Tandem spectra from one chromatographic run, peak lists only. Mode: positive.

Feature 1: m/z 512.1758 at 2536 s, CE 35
333.108 : 1.00

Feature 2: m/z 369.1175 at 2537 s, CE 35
145.027 : 0.05; 176.998 : 1.00

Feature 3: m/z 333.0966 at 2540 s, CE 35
127.072 : 0.09; 139.077 : 0.05; 154.979 : 1.00; 161.030 : 0.14; 177.004 : 0.14; 179.062 : 0.03; 194.996 : 0.14; 283.031 : 0.09; 315.085 : 0.52

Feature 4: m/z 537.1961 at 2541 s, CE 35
329.161 : 1.00; 331.167 : 0.06; 361.243 : 0.05; 396.366 : 0.21; 451.078 : 0.07; 457.465 : 0.05; 471.130 : 0.05; 477.482 : 0.06; 490.575 : 0.24; 491.289 : 0.44; 492.304 : 0.05; 509.934 : 0.05; 519.231 : 0.43; 527.833 : 0.07

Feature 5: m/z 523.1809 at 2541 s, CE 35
283.238 : 0.15; 315.242 : 1.00; 342.669 : 0.05; 358.338 : 0.05; 441.214 : 0.05; 442.202 : 0.06; 476.220 : 0.04; 477.180 : 0.56; 486.445 : 0.04; 502.729 : 0.05; 504.333 : 0.10; 505.123 : 0.17; 510.914 : 0.04; 513.711 : 0.07

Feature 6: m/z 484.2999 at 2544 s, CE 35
420.411 : 0.06; 448.420 : 0.12; 466.415 : 1.00

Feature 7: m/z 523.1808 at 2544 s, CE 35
283.170 : 0.15; 315.113 : 1.00; 476.390 : 0.09; 477.154 : 0.33; 479.471 : 0.05; 504.343 : 0.12; 505.310 : 0.09

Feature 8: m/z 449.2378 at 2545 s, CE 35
233.158 : 0.12; 251.159 : 0.14; 269.146 : 0.27; 287.198 : 0.53; 361.155 : 0.12; 375.798 : 0.14; 383.944 : 0.14; 395.256 : 0.11; 402.471 : 0.36; 403.207 : 0.13; 413.366 : 0.15; 430.418 : 0.28; 431.242 : 1.00; 439.799 : 0.30

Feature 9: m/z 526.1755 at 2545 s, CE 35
240.216 : 0.05; 371.707 : 0.11; 410.252 : 0.16; 420.351 : 0.06; 443.908 : 0.06; 451.896 : 0.10; 452.799 : 0.59; 460.917 : 0.22; 461.791 : 1.00; 487.929 : 0.05; 488.862 : 0.23; 508.275 : 0.04; 516.469 : 0.05; 517.530 : 0.07

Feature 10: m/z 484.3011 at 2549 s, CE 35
420.425 : 0.05; 448.398 : 0.13; 466.382 : 1.00

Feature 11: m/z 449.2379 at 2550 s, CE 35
233.152 : 0.20; 251.204 : 0.16; 269.149 : 0.26; 287.116 : 0.69; 362.236 : 0.11; 376.415 : 0.11; 403.407 : 0.15; 411.781 : 0.20; 413.210 : 0.25; 430.385 : 0.27; 431.158 : 1.00; 432.155 : 0.08; 433.830 : 0.07; 439.869 : 0.30

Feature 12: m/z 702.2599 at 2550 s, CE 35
315.296 : 1.00; 476.899 : 0.27; 487.166 : 0.16; 492.515 : 0.11; 522.822 : 0.83; 553.448 : 0.12; 619.482 : 0.33; 621.458 : 0.12; 638.959 : 0.12; 640.392 : 0.11; 657.881 : 0.31; 683.708 : 0.19; 684.458 : 0.24; 685.459 : 0.11

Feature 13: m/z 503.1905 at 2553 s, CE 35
161.082 : 0.11; 175.023 : 0.07; 217.099 : 0.04; 291.286 : 0.08; 311.210 : 0.44; 323.253 : 1.00; 341.089 : 0.21; 371.342 : 0.04; 484.684 : 0.04; 485.406 : 0.12

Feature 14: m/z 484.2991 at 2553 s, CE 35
420.421 : 0.06; 448.403 : 0.12; 466.369 : 1.00

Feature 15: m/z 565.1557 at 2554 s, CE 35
271.062 : 1.00; 433.097 : 0.46

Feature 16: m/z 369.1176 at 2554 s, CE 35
137.036 : 0.04; 140.930 : 0.06; 169.055 : 0.05; 177.124 : 0.28; 187.016 : 0.06; 193.129 : 1.00; 197.038 : 0.07; 215.032 : 0.23; 233.085 : 0.05; 235.138 : 0.46; 277.069 : 0.13; 305.184 : 0.05; 333.119 : 0.28; 351.037 : 0.32

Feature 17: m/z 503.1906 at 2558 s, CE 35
161.000 : 0.08; 175.050 : 0.08; 179.041 : 0.03; 187.014 : 0.04; 217.122 : 0.04; 291.173 : 0.09; 311.163 : 0.40; 323.160 : 1.00; 341.120 : 0.25; 485.124 : 0.06

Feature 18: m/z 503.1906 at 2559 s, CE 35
161.041 : 0.06; 162.123 : 0.06; 292.229 : 0.11; 311.191 : 0.19; 312.169 : 0.30; 323.156 : 0.52; 324.168 : 1.00; 341.244 : 0.10; 342.123 : 0.16; 371.317 : 0.07; 439.670 : 0.06; 442.215 : 0.06; 485.400 : 0.12; 486.244 : 0.28

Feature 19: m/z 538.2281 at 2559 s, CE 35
279.198 : 0.03; 311.230 : 0.29; 323.256 : 0.25; 329.183 : 0.05; 341.065 : 0.39; 358.874 : 0.20; 502.483 : 0.16; 503.083 : 1.00

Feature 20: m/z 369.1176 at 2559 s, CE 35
137.057 : 0.05; 140.990 : 0.04; 169.047 : 0.05; 176.985 : 0.07; 187.081 : 0.04; 193.027 : 1.00; 197.081 : 0.07; 214.989 : 0.23; 233.006 : 0.06; 235.159 : 0.41; 277.108 : 0.14; 305.123 : 0.06; 333.109 : 0.25; 351.055 : 0.28

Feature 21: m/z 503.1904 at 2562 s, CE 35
161.098 : 0.09; 175.090 : 0.08; 179.065 : 0.03; 187.053 : 0.03; 217.118 : 0.05; 291.167 : 0.10; 311.163 : 0.44; 323.162 : 1.00; 341.084 : 0.22; 485.142 : 0.06

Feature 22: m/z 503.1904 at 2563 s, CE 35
161.047 : 0.12; 162.035 : 0.05; 174.923 : 0.06; 176.099 : 0.04; 291.054 : 0.06; 292.194 : 0.12; 311.179 : 0.29; 312.175 : 0.35; 323.193 : 0.69; 324.161 : 1.00; 341.193 : 0.14; 342.260 : 0.15; 485.145 : 0.09; 486.298 : 0.13

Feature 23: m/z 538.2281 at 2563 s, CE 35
311.218 : 0.28; 323.231 : 0.23; 329.150 : 0.04; 340.350 : 0.03; 341.053 : 0.37; 359.064 : 0.17; 502.372 : 0.13; 503.053 : 1.00

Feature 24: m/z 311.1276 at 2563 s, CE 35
137.039 : 0.05; 161.028 : 0.03; 187.103 : 0.14; 247.168 : 0.05; 251.120 : 0.13; 279.126 : 1.00; 281.241 : 0.04; 296.147 : 0.16

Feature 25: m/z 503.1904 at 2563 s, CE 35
161.053 : 0.11; 174.999 : 0.08; 292.301 : 0.09; 293.260 : 0.08; 311.207 : 0.14; 312.184 : 0.29; 313.231 : 0.30; 323.237 : 0.62; 324.190 : 0.56; 325.250 : 1.00; 341.270 : 0.15; 342.271 : 0.10; 343.294 : 0.15; 487.125 : 0.25

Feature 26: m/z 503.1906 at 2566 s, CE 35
161.117 : 0.08; 175.025 : 0.07; 178.976 : 0.03; 217.084 : 0.03; 291.095 : 0.08; 311.149 : 0.33; 312.247 : 0.11; 323.140 : 1.00; 324.153 : 0.28; 341.049 : 0.27; 342.127 : 0.05; 485.179 : 0.12; 486.312 : 0.04

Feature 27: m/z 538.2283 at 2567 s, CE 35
311.148 : 0.28; 323.201 : 0.24; 329.140 : 0.04; 341.108 : 0.33; 358.926 : 0.19; 502.342 : 0.15; 503.045 : 1.00

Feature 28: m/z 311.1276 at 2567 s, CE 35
137.031 : 0.04; 161.035 : 0.03; 187.030 : 0.16; 247.059 : 0.06; 251.122 : 0.11; 279.132 : 1.00; 283.250 : 0.03; 296.142 : 0.15

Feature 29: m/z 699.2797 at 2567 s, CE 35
669.448 : 0.05; 681.396 : 1.00

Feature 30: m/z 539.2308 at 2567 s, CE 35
193.115 : 0.04; 311.095 : 0.21; 312.196 : 0.16; 323.124 : 0.15; 324.204 : 0.18; 341.058 : 0.33; 342.205 : 0.26; 358.888 : 0.22; 359.934 : 0.07; 502.970 : 0.99; 504.107 : 1.00; 521.289 : 0.04

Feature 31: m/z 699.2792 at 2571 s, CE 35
669.327 : 0.07; 681.356 : 1.00

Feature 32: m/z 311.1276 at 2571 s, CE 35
137.063 : 0.03; 187.118 : 0.15; 247.161 : 0.05; 251.149 : 0.11; 279.155 : 1.00; 296.217 : 0.17

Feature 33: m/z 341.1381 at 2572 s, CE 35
136.988 : 0.51; 161.108 : 0.14; 175.042 : 0.38; 179.115 : 0.04; 217.093 : 0.09; 291.182 : 0.05; 311.179 : 0.31; 313.234 : 0.04; 323.164 : 1.00

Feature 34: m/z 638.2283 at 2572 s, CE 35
211.088 : 1.00; 231.050 : 0.05; 249.159 : 0.05; 301.221 : 0.05; 319.086 : 0.36; 393.086 : 0.06; 405.171 : 0.10; 423.158 : 0.12; 441.181 : 0.32; 458.197 : 0.06; 459.050 : 0.34; 475.978 : 0.06; 619.281 : 0.06; 620.361 : 0.05

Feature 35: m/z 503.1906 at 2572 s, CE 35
161.106 : 0.12; 175.057 : 0.07; 176.206 : 0.08; 292.079 : 0.08; 311.122 : 0.19; 312.151 : 0.22; 313.207 : 0.40; 323.157 : 0.52; 324.191 : 0.60; 325.172 : 1.00; 341.108 : 0.13; 342.264 : 0.18; 343.229 : 0.25; 487.257 : 0.20

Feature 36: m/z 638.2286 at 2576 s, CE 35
211.023 : 1.00; 223.161 : 0.03; 231.005 : 0.05; 249.071 : 0.06; 301.177 : 0.05; 319.110 : 0.38; 375.038 : 0.04; 393.073 : 0.05; 405.234 : 0.16; 423.193 : 0.14; 440.962 : 0.35; 458.267 : 0.08; 459.145 : 0.35; 476.163 : 0.07

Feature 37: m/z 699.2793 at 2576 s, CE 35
663.421 : 0.04; 669.391 : 0.03; 681.402 : 1.00

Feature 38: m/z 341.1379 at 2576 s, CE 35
137.092 : 0.62; 160.997 : 0.16; 175.107 : 0.41; 179.130 : 0.06; 199.174 : 0.03; 217.168 : 0.11; 291.028 : 0.04; 309.306 : 0.03; 311.251 : 0.32; 313.295 : 0.04; 323.139 : 1.00

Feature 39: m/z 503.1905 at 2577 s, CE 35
161.018 : 0.15; 175.011 : 0.07; 176.094 : 0.06; 293.208 : 0.11; 311.167 : 0.18; 312.189 : 0.25; 313.249 : 0.53; 323.186 : 0.55; 324.193 : 0.55; 325.297 : 1.00; 341.264 : 0.06; 342.291 : 0.19; 343.181 : 0.24; 487.125 : 0.33

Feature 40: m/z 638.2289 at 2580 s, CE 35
211.117 : 1.00; 223.070 : 0.06; 249.083 : 0.05; 301.078 : 0.07; 319.166 : 0.42; 375.030 : 0.03; 392.989 : 0.05; 405.243 : 0.15; 411.005 : 0.04; 422.973 : 0.20; 440.497 : 0.09; 441.188 : 0.33; 459.231 : 0.28; 476.156 : 0.07

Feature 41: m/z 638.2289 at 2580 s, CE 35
211.042 : 1.00; 231.010 : 0.05; 249.055 : 0.05; 301.201 : 0.09; 319.112 : 0.40; 393.113 : 0.05; 405.147 : 0.13; 410.886 : 0.05; 422.954 : 0.19; 441.028 : 0.34; 458.357 : 0.13; 459.086 : 0.40; 476.033 : 0.05

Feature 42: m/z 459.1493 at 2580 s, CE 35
183.074 : 0.53; 209.021 : 0.34; 211.157 : 0.14; 223.081 : 0.73; 241.070 : 0.14; 287.171 : 0.49; 301.215 : 0.63; 319.169 : 0.64; 329.117 : 0.12; 337.044 : 0.24; 405.169 : 0.16; 423.126 : 0.58; 440.532 : 0.24; 441.264 : 1.00

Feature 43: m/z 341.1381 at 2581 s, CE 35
136.990 : 0.74; 161.064 : 0.17; 175.045 : 0.52; 179.028 : 0.04; 187.062 : 0.03; 217.072 : 0.15; 276.941 : 0.03; 281.156 : 0.04; 291.053 : 0.08; 309.123 : 0.10; 311.228 : 0.28; 313.319 : 0.05; 322.180 : 0.05; 323.179 : 1.00

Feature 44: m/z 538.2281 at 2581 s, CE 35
227.123 : 0.03; 311.129 : 0.18; 312.275 : 0.11; 323.228 : 0.15; 324.208 : 0.06; 341.038 : 0.28; 342.102 : 0.10; 358.867 : 0.20; 360.114 : 0.06; 502.207 : 0.08; 503.039 : 1.00; 504.031 : 0.42; 520.305 : 0.03; 521.369 : 0.05

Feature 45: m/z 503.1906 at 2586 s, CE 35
160.995 : 0.09; 175.089 : 0.07; 179.098 : 0.03; 217.019 : 0.04; 291.140 : 0.09; 311.134 : 0.39; 323.175 : 1.00; 341.078 : 0.22; 485.245 : 0.10

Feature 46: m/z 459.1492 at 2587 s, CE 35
183.060 : 0.52; 209.078 : 0.26; 223.153 : 0.52; 287.168 : 0.34; 301.188 : 0.58; 319.201 : 0.43; 329.075 : 0.23; 330.194 : 0.18; 336.970 : 0.18; 397.371 : 0.13; 405.129 : 0.13; 423.298 : 0.29; 440.486 : 0.24; 441.166 : 1.00

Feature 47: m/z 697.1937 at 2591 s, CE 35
271.121 : 0.93; 313.144 : 0.03; 403.152 : 0.17; 433.117 : 0.35; 565.195 : 1.00

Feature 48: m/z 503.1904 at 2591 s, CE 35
161.022 : 0.08; 175.105 : 0.09; 217.082 : 0.04; 291.225 : 0.09; 311.204 : 0.38; 323.150 : 1.00; 341.040 : 0.19; 485.324 : 0.13

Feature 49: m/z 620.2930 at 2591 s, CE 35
374.280 : 0.11; 392.252 : 0.79; 487.381 : 1.00; 489.296 : 0.05; 505.400 : 0.61; 507.285 : 0.25; 515.395 : 0.04; 558.444 : 0.15; 574.320 : 0.04; 576.436 : 0.81; 585.369 : 0.08; 601.268 : 0.05; 602.376 : 0.58; 603.432 : 0.74

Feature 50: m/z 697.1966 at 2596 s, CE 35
271.104 : 0.95; 272.170 : 0.08; 403.151 : 0.19; 433.128 : 0.36; 434.243 : 0.05; 565.161 : 1.00; 566.237 : 0.18

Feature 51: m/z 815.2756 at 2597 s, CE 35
271.099 : 0.28; 272.286 : 0.35; 311.310 : 0.17; 323.318 : 0.22; 325.317 : 0.45; 333.233 : 0.16; 487.564 : 0.16; 520.228 : 0.17; 623.178 : 0.32; 653.329 : 0.25; 683.496 : 0.16; 733.881 : 0.29; 796.282 : 1.00; 797.427 : 0.63

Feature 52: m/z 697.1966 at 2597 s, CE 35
271.144 : 0.58; 272.125 : 0.43; 403.152 : 0.09; 404.153 : 0.16; 433.204 : 0.14; 434.177 : 0.23; 565.176 : 0.21; 566.159 : 1.00; 567.176 : 0.04

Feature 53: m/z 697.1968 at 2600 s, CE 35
271.109 : 1.00; 313.210 : 0.03; 403.192 : 0.18; 433.132 : 0.35; 565.113 : 0.90

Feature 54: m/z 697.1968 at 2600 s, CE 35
271.110 : 0.95; 272.099 : 0.04; 313.184 : 0.03; 403.153 : 0.17; 433.135 : 0.30; 565.174 : 1.00; 566.148 : 0.10

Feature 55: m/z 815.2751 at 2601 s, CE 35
271.027 : 0.49; 310.971 : 0.54; 323.105 : 0.51; 401.251 : 0.64; 434.216 : 0.54; 519.931 : 0.50; 623.365 : 0.59; 652.290 : 0.75; 734.097 : 0.51; 748.261 : 0.52; 774.209 : 0.52; 796.425 : 1.00; 797.407 : 0.66; 803.713 : 0.94

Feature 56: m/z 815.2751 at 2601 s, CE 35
311.175 : 0.56; 313.186 : 0.60; 323.259 : 1.00; 325.279 : 0.35; 340.999 : 0.37; 401.291 : 0.36; 587.330 : 0.60; 605.480 : 0.35; 623.294 : 0.99; 624.139 : 0.38; 653.060 : 0.82; 683.632 : 0.53; 797.464 : 0.92; 798.586 : 0.64

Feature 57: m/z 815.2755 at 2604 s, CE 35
271.057 : 0.93; 272.213 : 0.39; 311.378 : 0.49; 323.325 : 0.88; 325.382 : 0.79; 401.262 : 0.45; 587.145 : 0.40; 605.309 : 0.39; 623.279 : 1.00; 635.461 : 0.53; 652.438 : 0.84; 664.428 : 0.65; 683.206 : 0.42; 796.583 : 0.56

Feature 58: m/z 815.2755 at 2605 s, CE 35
313.146 : 0.48; 323.215 : 1.00; 437.169 : 0.30; 587.383 : 0.28; 605.401 : 0.52; 617.424 : 0.38; 623.208 : 0.93; 624.264 : 0.23; 653.255 : 0.75; 683.469 : 0.28; 742.461 : 0.28; 797.592 : 0.21; 798.413 : 0.22; 800.954 : 0.20

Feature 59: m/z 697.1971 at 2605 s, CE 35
271.092 : 0.94; 272.150 : 0.06; 313.124 : 0.03; 403.166 : 0.20; 433.089 : 0.31; 434.236 : 0.06; 565.121 : 1.00; 566.241 : 0.16

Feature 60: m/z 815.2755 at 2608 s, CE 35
270.999 : 0.22; 313.206 : 0.23; 325.160 : 0.20; 365.341 : 0.24; 401.254 : 0.22; 433.246 : 0.23; 587.275 : 0.23; 588.315 : 0.20; 606.161 : 0.20; 623.247 : 0.52; 741.617 : 0.25; 744.494 : 0.22; 797.513 : 1.00; 798.369 : 0.73

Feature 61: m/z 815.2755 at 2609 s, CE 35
323.185 : 0.34; 325.301 : 0.36; 418.942 : 0.37; 494.920 : 0.29; 525.534 : 0.23; 624.228 : 1.00; 625.344 : 0.34; 653.390 : 0.23; 654.107 : 0.30; 655.451 : 0.35; 738.329 : 0.37; 743.755 : 0.27; 779.299 : 0.40; 799.399 : 0.79

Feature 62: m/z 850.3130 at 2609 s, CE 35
310.206 : 0.39; 382.367 : 0.33; 413.122 : 0.41; 449.263 : 0.52; 533.244 : 0.29; 573.057 : 0.26; 602.625 : 0.32; 642.619 : 0.26; 777.540 : 0.42; 793.173 : 0.25; 806.839 : 0.60; 814.730 : 1.00; 832.310 : 0.63; 838.382 : 0.31

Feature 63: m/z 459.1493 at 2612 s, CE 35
183.046 : 0.60; 209.004 : 0.45; 211.129 : 0.31; 223.069 : 0.77; 241.103 : 0.16; 269.263 : 0.14; 287.152 : 0.44; 301.110 : 0.75; 319.160 : 0.83; 337.078 : 0.21; 405.185 : 0.26; 423.067 : 0.78; 440.705 : 0.60; 441.341 : 1.00

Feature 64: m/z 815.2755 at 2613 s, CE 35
314.213 : 0.56; 322.120 : 0.43; 383.217 : 0.54; 394.206 : 0.64; 541.370 : 0.97; 589.136 : 0.48; 623.657 : 0.79; 624.377 : 0.81; 655.392 : 0.67; 679.632 : 0.55; 726.561 : 0.59; 783.090 : 0.65; 792.233 : 0.69; 805.640 : 1.00

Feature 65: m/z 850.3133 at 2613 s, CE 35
310.078 : 0.19; 311.259 : 0.21; 492.992 : 0.17; 533.285 : 0.25; 573.228 : 0.38; 576.415 : 0.18; 622.888 : 0.40; 674.401 : 0.16; 703.036 : 0.23; 742.589 : 0.36; 760.478 : 0.35; 778.481 : 0.19; 831.325 : 0.20; 832.236 : 1.00

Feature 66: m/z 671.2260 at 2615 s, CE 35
247.076 : 0.13; 332.341 : 0.09; 395.150 : 0.09; 494.358 : 1.00; 495.366 : 0.52; 517.055 : 0.09; 539.121 : 0.09; 555.176 : 0.14; 649.366 : 0.10; 652.182 : 0.19; 653.271 : 0.20; 655.086 : 0.14; 655.792 : 0.14; 662.242 : 0.08

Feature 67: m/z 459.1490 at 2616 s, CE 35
183.096 : 0.27; 209.090 : 0.23; 211.115 : 0.18; 223.180 : 0.38; 287.081 : 0.19; 301.220 : 0.30; 312.249 : 0.10; 319.178 : 0.37; 337.110 : 0.13; 396.197 : 0.08; 405.185 : 0.12; 423.279 : 0.29; 440.512 : 0.09; 441.176 : 1.00

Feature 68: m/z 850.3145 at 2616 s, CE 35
478.332 : 0.35; 533.451 : 0.25; 573.769 : 0.33; 593.192 : 0.28; 614.130 : 0.27; 687.083 : 0.27; 688.369 : 0.49; 760.734 : 0.29; 777.649 : 0.58; 778.291 : 0.52; 802.146 : 0.29; 806.420 : 0.41; 831.554 : 0.31; 832.282 : 1.00

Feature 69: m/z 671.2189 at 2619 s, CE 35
310.236 : 0.08; 332.348 : 0.12; 473.261 : 0.10; 491.333 : 0.07; 494.337 : 1.00; 495.470 : 0.24; 506.237 : 0.07; 509.362 : 0.10; 555.191 : 0.12; 622.196 : 0.07; 639.067 : 0.11; 647.262 : 0.08; 652.337 : 0.27; 653.329 : 0.19

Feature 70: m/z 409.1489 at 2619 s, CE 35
229.098 : 1.00; 247.058 : 0.54

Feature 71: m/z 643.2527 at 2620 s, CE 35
395.279 : 0.41; 437.281 : 0.11; 481.249 : 0.25; 557.326 : 0.05; 599.317 : 1.00

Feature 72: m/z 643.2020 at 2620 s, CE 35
395.224 : 0.43; 437.273 : 0.10; 481.297 : 0.35; 557.394 : 0.06; 599.343 : 1.00

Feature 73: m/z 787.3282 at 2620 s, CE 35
249.110 : 0.74; 287.085 : 0.04; 341.111 : 0.03; 411.114 : 0.18; 697.178 : 0.06; 698.966 : 0.04; 722.875 : 0.03; 739.449 : 0.04; 748.632 : 0.03; 751.380 : 0.50; 756.471 : 0.14; 769.241 : 1.00

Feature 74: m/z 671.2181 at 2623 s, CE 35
191.083 : 0.08; 332.270 : 0.19; 343.306 : 0.05; 494.344 : 1.00; 495.312 : 0.27; 509.406 : 0.06; 514.584 : 0.07; 555.444 : 0.09; 589.919 : 0.10; 590.953 : 0.06; 606.925 : 0.07; 627.344 : 0.07; 652.527 : 0.13; 653.565 : 0.09

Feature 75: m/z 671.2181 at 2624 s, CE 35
461.142 : 0.19; 478.093 : 0.36; 494.391 : 0.74; 495.582 : 0.62; 525.113 : 0.21; 587.660 : 0.27; 601.465 : 0.35; 610.641 : 0.21; 617.298 : 0.34; 627.453 : 0.33; 628.421 : 0.46; 653.330 : 0.31; 654.371 : 1.00; 655.541 : 0.19

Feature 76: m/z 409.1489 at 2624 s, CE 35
229.091 : 1.00; 247.009 : 0.51

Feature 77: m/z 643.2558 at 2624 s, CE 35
395.310 : 0.48; 437.216 : 0.12; 481.264 : 0.30; 557.311 : 0.06; 569.888 : 0.04; 578.605 : 0.03; 599.426 : 1.00; 624.348 : 0.06

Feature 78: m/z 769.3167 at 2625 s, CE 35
249.279 : 0.23; 287.331 : 0.11; 411.071 : 0.08; 573.506 : 0.09; 586.682 : 0.08; 589.467 : 0.27; 607.522 : 0.15; 694.430 : 0.08; 704.726 : 0.09; 721.648 : 0.08; 733.563 : 0.09; 738.377 : 0.32; 750.455 : 0.16; 751.395 : 1.00

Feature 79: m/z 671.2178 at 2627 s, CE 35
247.154 : 0.08; 332.407 : 0.31; 364.673 : 0.07; 459.397 : 0.09; 494.419 : 1.00; 495.473 : 0.23; 532.668 : 0.06; 538.523 : 0.05; 555.412 : 0.04; 627.513 : 0.08; 644.592 : 0.05; 652.146 : 0.09; 653.336 : 0.24; 661.738 : 0.13

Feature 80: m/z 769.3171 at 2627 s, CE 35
249.228 : 0.66; 409.167 : 0.12; 540.385 : 0.08; 573.542 : 0.07; 584.157 : 0.10; 589.377 : 0.35; 607.442 : 0.45; 720.914 : 0.22; 724.168 : 0.08; 732.054 : 0.11; 733.499 : 0.14; 738.381 : 0.40; 751.065 : 1.00; 751.703 : 0.46

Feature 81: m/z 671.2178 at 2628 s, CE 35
471.397 : 0.22; 494.007 : 0.18; 495.488 : 1.00; 508.241 : 0.27; 517.396 : 0.22; 519.292 : 0.23; 525.012 : 0.31; 598.202 : 0.20; 610.596 : 0.28; 626.888 : 0.18; 628.334 : 0.38; 646.647 : 0.18; 654.224 : 0.84; 655.415 : 0.20

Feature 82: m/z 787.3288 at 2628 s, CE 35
249.171 : 0.40; 411.195 : 0.14; 606.403 : 0.03; 654.384 : 0.03; 712.961 : 0.04; 733.206 : 0.04; 739.440 : 0.17; 740.440 : 0.04; 743.183 : 0.06; 751.139 : 0.30; 756.512 : 0.18; 759.759 : 0.04; 764.546 : 0.03; 769.241 : 1.00

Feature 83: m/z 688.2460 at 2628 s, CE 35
305.313 : 0.09; 512.047 : 0.09; 518.012 : 0.10; 526.350 : 0.14; 555.437 : 0.15; 624.121 : 0.15; 625.214 : 0.21; 626.299 : 1.00; 626.909 : 0.12; 639.317 : 0.12; 648.348 : 0.10; 669.417 : 0.23; 670.339 : 0.33; 670.970 : 0.09

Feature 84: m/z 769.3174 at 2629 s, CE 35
249.199 : 0.47; 409.182 : 0.09; 411.335 : 0.11; 559.425 : 0.16; 573.211 : 0.07; 589.419 : 0.50; 602.676 : 0.08; 607.393 : 0.41; 613.175 : 0.08; 721.330 : 0.26; 738.458 : 0.35; 750.275 : 0.07; 751.130 : 1.00; 751.846 : 0.16

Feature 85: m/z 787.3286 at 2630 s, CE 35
249.155 : 0.88; 341.283 : 0.10; 355.150 : 0.08; 411.224 : 0.28; 589.729 : 0.10; 591.238 : 0.09; 642.328 : 0.09; 701.186 : 0.08; 739.091 : 0.11; 739.701 : 0.15; 751.384 : 0.55; 756.481 : 0.29; 768.689 : 0.15; 769.482 : 1.00

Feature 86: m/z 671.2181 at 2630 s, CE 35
428.185 : 0.20; 495.351 : 1.00; 496.564 : 0.22; 510.265 : 0.26; 542.954 : 0.19; 560.526 : 0.23; 574.368 : 0.42; 607.590 : 0.23; 610.693 : 0.20; 612.953 : 0.36; 626.555 : 0.32; 653.373 : 0.23; 654.252 : 0.80; 655.046 : 0.36

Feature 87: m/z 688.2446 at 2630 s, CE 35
297.341 : 0.06; 556.156 : 0.06; 595.854 : 0.08; 601.478 : 0.07; 605.811 : 0.06; 608.188 : 0.05; 624.468 : 0.06; 625.173 : 0.15; 626.457 : 1.00; 628.317 : 0.04; 644.347 : 0.06; 657.221 : 0.07; 669.766 : 0.21; 670.470 : 0.26

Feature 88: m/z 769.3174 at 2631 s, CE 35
249.167 : 0.98; 271.163 : 0.13; 590.256 : 0.15; 607.248 : 0.13; 608.187 : 0.31; 647.464 : 0.19; 713.420 : 0.15; 722.268 : 0.23; 739.784 : 0.24; 740.793 : 0.13; 751.600 : 0.59; 752.367 : 1.00; 758.150 : 0.32; 759.677 : 0.27

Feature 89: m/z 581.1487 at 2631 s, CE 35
287.108 : 1.00; 449.105 : 0.25

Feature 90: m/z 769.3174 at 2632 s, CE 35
249.162 : 1.00; 250.216 : 0.28; 404.378 : 0.18; 589.283 : 0.43; 590.381 : 0.38; 606.245 : 0.20; 608.567 : 0.25; 638.127 : 0.21; 647.388 : 0.55; 681.777 : 0.22; 723.474 : 0.60; 738.938 : 0.24; 751.592 : 0.50; 752.451 : 0.90

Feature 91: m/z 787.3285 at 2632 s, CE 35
249.185 : 0.32; 250.203 : 0.22; 381.879 : 0.07; 437.290 : 0.07; 512.373 : 0.07; 617.562 : 0.08; 634.276 : 0.08; 650.225 : 0.06; 659.304 : 0.09; 752.423 : 0.28; 756.431 : 0.18; 763.225 : 0.12; 769.291 : 0.22; 770.397 : 1.00

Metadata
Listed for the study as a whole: Petroselinum crispum, blank sample
MS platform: LTQ-FT (Thermo Fisher Scientific)
Sample: cultivar: Paramount; treatment: cultivation shelf grown, 34S labeled; organism: Petroselinum crispum
Data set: LC-MS analysis of parsley
Accession: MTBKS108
